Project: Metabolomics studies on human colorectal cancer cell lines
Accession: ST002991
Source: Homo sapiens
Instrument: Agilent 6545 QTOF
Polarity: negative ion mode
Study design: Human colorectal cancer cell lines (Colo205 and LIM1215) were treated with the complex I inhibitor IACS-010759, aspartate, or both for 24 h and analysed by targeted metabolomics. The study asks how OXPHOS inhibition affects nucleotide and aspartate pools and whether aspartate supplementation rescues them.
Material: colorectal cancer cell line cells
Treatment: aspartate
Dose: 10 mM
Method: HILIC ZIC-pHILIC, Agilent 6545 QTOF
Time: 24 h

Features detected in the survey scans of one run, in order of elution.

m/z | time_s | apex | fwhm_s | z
120.053 | 1488 | 4.5e3 | 13 | -
485.903 | 1490 | 4.7e3 | 7 | -
174.971 | 1491 | 2.5e3 | 6 | -
344.062 | 1491 | 2.3e3 | 21 | -
232.929 | 1493 | 6.3e3 | 5 | -
310.934 | 1493 | 2.7e3 | 7 | -
418.098 | 1494 | 3.1e3 | 17 | -
178.907 | 1494 | 2.1e3 | 7 | -
96.990 | 1495 | 3.5e3 | 4 | -
329.092 | 1498 | 2.5e3 | 67 | -
418.076 | 1499 | 5.2e3 | 283 | -
197.958 | 1500 | 2.8e3 | 18 | -
436.111 | 1500 | 3.0e3 | 6 | -
335.042 | 1500 | 2.5e3 | 6 | -
409.923 | 1500 | 2.5e3 | 9 | -
417.095 | 1502 | 9.0e3 | 5 | -
232.930 | 1504 | 7.1e3 | 13 | -
466.892 | 1504 | 3.1e3 | 20 | -
373.081 | 1504 | 2.4e3 | 95 | -
253.036 | 1504 | 2.3e3 | 13 | -
198.960 | 1504 | 9.6e3 | 16 | -
147.029 | 1507 | 2.5e3 | 70 | -
603.986 | 1507 | 2.2e3 | 5 | -
145.113 | 1509 | 5.0e3 | 17 | -
145.098 | 1510 | 9.7e3 | 16 | -
139.001 | 1510 | 2.1e3 | 21 | -
120.988 | 1510 | 4.1e3 | 141 | -
417.095 | 1512 | 9.4e3 | 9 | -
370.885 | 1512 | 2.4e3 | 22 | -
273.903 | 1513 | 2.8e3 | 10 | -
232.925 | 1514 | 6.1e3 | 4 | -
486.900 | 1514 | 5.7e3 | 10 | -
120.973 | 1514 | 5.5e3 | 137 | -
196.921 | 1514 | 4.1e3 | 10 | -
326.032 | 1515 | 3.1e3 | 66 | -
418.099 | 1516 | 2.1e3 | 5 | -
198.954 | 1516 | 9.9e3 | 46 | 1
344.062 | 1519 | 2.2e3 | 32 | -
310.934 | 1519 | 2.8e3 | 6 | -
197.963 | 1519 | 2.8e3 | 9 | -
198.960 | 1523 | 8.4e3 | 10 | -
196.908 | 1524 | 6.4e3 | 10 | -
232.931 | 1525 | 5.3e3 | 22 | -
250.966 | 1527 | 3.4e3 | 93 | -
418.099 | 1527 | 2.3e3 | 9 | -
466.891 | 1528 | 4.0e3 | 4 | -
196.908 | 1530 | 6.5e3 | 41 | -
314.886 | 1530 | 2.3e3 | 67 | -
389.914 | 1531 | 2.3e3 | 32 | -
310.934 | 1537 | 3.4e3 | 6 | -
418.098 | 1539 | 2.3e3 | 6 | -
273.903 | 1540 | 2.5e3 | 11 | -
196.905 | 1541 | 5.6e3 | 5 | -
344.041 | 1541 | 4.0e3 | 68 | -
196.921 | 1541 | 3.9e3 | 5 | -
268.993 | 1544 | 2.2e3 | 39 | -
250.947 | 1547 | 5.8e3 | 154 | -
197.973 | 1548 | 2.2e3 | 22 | -
249.994 | 1550 | 5.9e3 | 24 | -
310.934 | 1550 | 3.1e3 | 12 | -
466.893 | 1551 | 4.4e3 | 5 | 1
330.923 | 1553 | 4.0e3 | 128 | -
326.031 | 1553 | 2.5e3 | 11 | -
198.960 | 1554 | 8.8e3 | 3 | -
329.924 | 1554 | 4.2e3 | 122 | -
436.108 | 1555 | 3.9e3 | 8 | -
510.901 | 1555 | 3.5e3 | 5 | -
342.024 | 1556 | 2.7e3 | 167 | -
389.913 | 1556 | 2.5e3 | 5 | -
147.029 | 1556 | 2.2e3 | 80 | -
197.958 | 1558 | 3.2e3 | 48 | -
487.901 | 1558 | 2.3e3 | 6 | -
417.095 | 1559 | 8.4e3 | 17 | -
389.913 | 1560 | 2.5e3 | 9 | -
469.944 | 1561 | 2.3e3 | 124 | -
198.968 | 1563 | 7.1e3 | 25 | -
432.897 | 1563 | 2.4e3 | 96 | -
603.988 | 1563 | 2.3e3 | 6 | -
258.940 | 1564 | 4.1e3 | 93 | -
370.884 | 1564 | 3.1e3 | 38 | -
418.099 | 1564 | 2.5e3 | 6 | -
344.062 | 1565 | 2.4e3 | 15 | -
191.037 | 1566 | 6.7e3 | 143 | -
242.979 | 1566 | 2.2e3 | 49 | -
111.009 | 1567 | 3.0e3 | 51 | -
131.083 | 1567 | 2.4e3 | 19 | -
411.113 | 1568 | 2.4e3 | 17 | -
492.863 | 1569 | 2.7e3 | 135 | -
173.120 | 1570 | 4.3e3 | 22 | -
335.038 | 1570 | 2.4e3 | 11 | -
173.104 | 1571 | 7.7e3 | 24 | 1
466.891 | 1571 | 5.3e3 | 16 | -
198.954 | 1571 | 1.1e4 | 25 | -
174.956 | 1573 | 2.8e3 | 34 | -
511.875 | 1574 | 2.9e3 | 123 | -
173.960 | 1575 | 3.4e3 | 7 | -
250.966 | 1575 | 2.5e3 | 35 | -
232.930 | 1576 | 6.7e3 | 37 | -
389.890 | 1577 | 6.5e3 | 149 | -
510.875 | 1578 | 7.9e3 | 130 | -
196.906 | 1578 | 4.3e3 | 11 | -
196.921 | 1578 | 2.8e3 | 5 | -
208.042 | 1579 | 3.8e3 | 142 | -
370.883 | 1579 | 2.7e3 | 13 | -
344.062 | 1579 | 2.4e3 | 10 | -
198.959 | 1580 | 9.6e3 | 11 | -
249.994 | 1581 | 3.8e3 | 22 | -
512.873 | 1582 | 2.5e3 | 102 | -
667.829 | 1583 | 2.3e3 | 114 | -
273.885 | 1584 | 2.1e3 | 26 | -
510.901 | 1585 | 4.2e3 | 8 | -
156.945 | 1585 | 2.2e3 | 43 | -
603.987 | 1588 | 2.1e3 | 4 | -
198.954 | 1588 | 9.5e3 | 11 | -
417.095 | 1590 | 9.6e3 | 9 | -
570.841 | 1590 | 4.1e3 | 97 | -
165.037 | 1590 | 3.0e3 | 157 | -
252.998 | 1591 | 6.9e3 | 139 | -
198.969 | 1591 | 6.8e3 | 9 | -
165.018 | 1591 | 4.6e3 | 118 | -
196.908 | 1591 | 2.6e3 | 10 | -
589.852 | 1592 | 4.6e3 | 114 | -
174.958 | 1592 | 3.0e3 | 14 | -
590.851 | 1594 | 3.4e3 | 114 | -
326.032 | 1594 | 3.1e3 | 51 | -
544.869 | 1594 | 2.5e3 | 7 | 1
509.878 | 1594 | 2.4e3 | 118 | -
418.098 | 1595 | 2.7e3 | 6 | -
121.044 | 1596 | 2.3e3 | 188 | -
303.543 | 1596 | 2.4e3 | 24 | 2
588.879 | 1597 | 5.6e3 | 7 | -
411.112 | 1597 | 5.4e3 | 16 | -
486.900 | 1598 | 1.1e4 | 7 | -
409.901 | 1598 | 7.3e3 | 162 | -
426.101 | 1598 | 2.3e3 | 10 | -
390.910 | 1600 | 3.3e3 | 8 | -
174.955 | 1600 | 3.0e3 | 9 | -
96.960 | 1600 | 7.8e3 | 112 | -
390.890 | 1601 | 5.2e3 | 137 | -
272.903 | 1601 | 3.4e3 | 20 | -
233.039 | 1601 | 2.6e3 | 26 | -
467.892 | 1604 | 2.2e3 | 22 | -
249.994 | 1604 | 3.1e3 | 18 | -
587.855 | 1607 | 3.0e3 | 121 | -
196.910 | 1607 | 2.3e3 | 14 | -
274.913 | 1608 | 2.9e3 | 5 | -
344.062 | 1608 | 2.9e3 | 51 | -
640.860 | 1609 | 2.9e3 | 12 | -
666.830 | 1610 | 4.9e3 | 116 | -
588.853 | 1610 | 1.1e4 | 116 | -
466.892 | 1610 | 6.5e3 | 13 | -
335.035 | 1610 | 2.8e3 | 5 | -
198.959 | 1613 | 9.8e3 | 25 | 1
334.544 | 1613 | 2.5e3 | 52 | -
250.966 | 1613 | 2.2e3 | 18 | -
336.920 | 1616 | 2.3e3 | 5 | -
589.880 | 1616 | 2.2e3 | 4 | -
224.020 | 1616 | 2.2e3 | 62 | -
198.954 | 1617 | 9.8e3 | 5 | 1
198.970 | 1617 | 6.2e3 | 7 | -
208.025 | 1618 | 6.3e3 | 191 | 1
344.041 | 1619 | 6.0e3 | 94 | -
258.940 | 1619 | 3.5e3 | 19 | -
335.056 | 1619 | 2.2e3 | 5 | -
335.040 | 1620 | 3.4e3 | 42 | -
329.946 | 1620 | 2.4e3 | 33 | -
418.098 | 1621 | 2.9e3 | 12 | -
121.030 | 1622 | 3.7e3 | 153 | -
310.935 | 1622 | 3.2e3 | 4 | -
272.902 | 1622 | 3.2e3 | 12 | -
828.988 | 1623 | 2.5e3 | 162 | -
268.009 | 1623 | 3.0e3 | 193 | -
426.078 | 1624 | 3.6e3 | 78 | -
238.146 | 1624 | 3.3e3 | 24 | -
303.544 | 1624 | 2.7e3 | 18 | -
589.879 | 1624 | 2.2e3 | 7 | -
411.111 | 1625 | 6.5e3 | 8 | -
249.994 | 1625 | 2.7e3 | 30 | -
390.911 | 1626 | 2.8e3 | 9 | -
648.818 | 1626 | 2.8e3 | 96 | -
434.122 | 1626 | 2.6e3 | 6 | -
196.910 | 1626 | 2.3e3 | 9 | -
118.918 | 1628 | 2.1e3 | 36 | -
640.859 | 1629 | 3.0e3 | 5 | -
544.870 | 1629 | 2.9e3 | 16 | -
164.035 | 1631 | 9.6e3 | 188 | -
603.986 | 1633 | 2.6e3 | 11 | -
347.103 | 1634 | 3.3e3 | 141 | -
467.868 | 1636 | 4.4e3 | 124 | -
389.914 | 1636 | 3.3e3 | 58 | -
334.544 | 1637 | 2.9e3 | 24 | -
370.881 | 1638 | 3.7e3 | 95 | -
302.929 | 1638 | 2.2e3 | 28 | -
253.018 | 1639 | 8.3e3 | 156 | -
434.098 | 1639 | 6.2e3 | 114 | -
336.918 | 1639 | 3.2e3 | 9 | -
174.971 | 1639 | 3.0e3 | 7 | -
436.087 | 1640 | 1.0e4 | 176 | -
198.958 | 1640 | 1.0e4 | 8 | -
563.856 | 1640 | 9.0e3 | 121 | -
